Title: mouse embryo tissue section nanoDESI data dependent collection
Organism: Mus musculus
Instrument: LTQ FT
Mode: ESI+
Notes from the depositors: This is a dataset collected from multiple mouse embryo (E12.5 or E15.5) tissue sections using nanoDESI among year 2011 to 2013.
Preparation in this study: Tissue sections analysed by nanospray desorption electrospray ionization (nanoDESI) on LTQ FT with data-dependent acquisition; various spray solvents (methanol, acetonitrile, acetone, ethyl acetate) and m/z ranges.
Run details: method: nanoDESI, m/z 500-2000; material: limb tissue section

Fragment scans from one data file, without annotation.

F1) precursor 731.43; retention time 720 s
mass	rel_int
713.634	2978
712.663	3723
711.670	5883
699.589	1426
687.561	1496
686.587	1170
685.671	1100
673.596	1913
672.608	2492
671.533	9999
670.379	6601
669.488	2326
475.477	2062
447.398	1449

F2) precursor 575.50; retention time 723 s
mass	rel_int
558.381	2920
557.400	8149
556.415	5800
543.398	2951
533.255	4580
531.344	2932
530.380	2807
529.402	3772
528.337	9999
517.417	7406
516.355	6249
515.249	7265
506.326	3691
487.448	2008

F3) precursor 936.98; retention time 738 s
mass	rel_int
919.894	6825
918.971	9184
917.761	9999
900.829	3410
899.766	5019
892.800	4958
879.911	6074
878.757	5297
877.712	8505
876.594	3972
875.717	4692
849.833	3569
655.507	5864
653.597	6386

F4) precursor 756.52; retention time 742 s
mass	rel_int
739.850	514
738.613	814
737.524	2915
723.566	351
711.613	1365
698.867	601
697.463	9999
696.509	6938
695.695	2595
667.577	890
573.613	1006
572.548	488
513.330	448
501.441	513

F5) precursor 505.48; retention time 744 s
mass	rel_int
487.406	9999
486.330	5458
473.437	1557
472.316	1280
461.305	3481
459.424	1288
447.252	9276
446.242	5400
445.048	6308
444.031	1943
443.308	1749
437.128	1322
417.453	1337
407.171	1306

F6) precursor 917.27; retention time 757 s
mass	rel_int
899.383	2663
898.550	1413
897.792	4865
881.592	724
871.546	1230
858.542	2348
857.747	3737
856.054	1903
831.502	973
747.680	834
673.473	2837
659.658	2519
646.541	1237
645.464	9999

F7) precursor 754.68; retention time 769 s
mass	rel_int
737.724	1021
736.839	961
736.071	975
735.433	2800
725.614	687
721.475	1649
709.613	2140
696.419	1629
695.463	9999
694.513	2995
693.607	599
655.694	539
571.546	768
483.390	782

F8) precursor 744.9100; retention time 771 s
mass	rel_int
727.683	2087
726.815	2303
725.717	9999
701.384	1457
699.512	2347
686.686	2317
685.660	7773
684.650	3093
683.520	4968
655.542	1921
629.359	1413
555.176	1498
543.332	1693
489.354	1864

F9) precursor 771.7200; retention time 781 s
mass	rel_int
754.749	864
754.094	1795
753.375	2690
752.621	2702
734.691	1192
729.566	1280
727.482	2119
726.708	1660
713.380	9999
712.407	4221
711.449	9413
710.747	2085
685.553	1111
515.447	1102

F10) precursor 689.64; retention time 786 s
mass	rel_int
671.674	5126
670.979	2673
670.470	4440
669.730	2553
657.477	1506
652.070	1505
644.460	1653
643.239	1881
631.614	2322
630.499	3444
629.340	9999
601.441	1483
578.147	4624
487.011	1609

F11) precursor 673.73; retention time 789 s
mass	rel_int
656.590	1659
655.514	5532
654.615	1991
654.058	1130
631.055	1437
627.908	1295
615.729	2595
614.615	4191
613.785	2088
613.240	9189
585.577	1284
561.982	9999
471.110	2600
448.083	1294

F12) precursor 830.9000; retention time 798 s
mass	rel_int
813.744	2817
813.015	2164
812.487	2624
811.590	8315
799.694	4221
797.606	4143
793.907	1966
787.716	2138
785.575	2676
772.569	6240
771.528	9999
770.412	4682
769.549	2832
743.542	1444

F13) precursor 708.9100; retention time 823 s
mass	rel_int
691.560	6567
690.908	2347
690.310	2761
689.451	6259
677.449	2693
676.468	4148
675.493	9999
673.405	2527
671.791	1976
663.452	2612
650.415	2795
649.321	5224
647.696	4785
640.115	1960

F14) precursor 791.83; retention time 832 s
mass	rel_int
773.676	3276
772.562	2715
759.504	1750
758.655	2264
748.531	3850
747.458	9999
745.088	1103
733.109	1182
732.538	1522
731.588	3134
650.562	1809
649.562	4462
507.324	1235
506.396	2888

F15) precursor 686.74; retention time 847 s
mass	rel_int
669.558	7221
668.906	3298
668.162	6962
667.260	7040
657.399	2566
640.916	3139
639.433	2815
629.408	4467
628.046	3711
627.172	9999
625.896	8398
619.007	2763
601.282	2585
428.901	3235

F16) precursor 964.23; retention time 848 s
mass	rel_int
946.837	1280
945.829	3276
944.789	1584
931.769	1207
919.894	1456
918.667	972
917.778	1837
905.829	1736
904.886	2304
904.014	2282
902.633	1417
895.334	1207
686.557	1178
685.483	9999
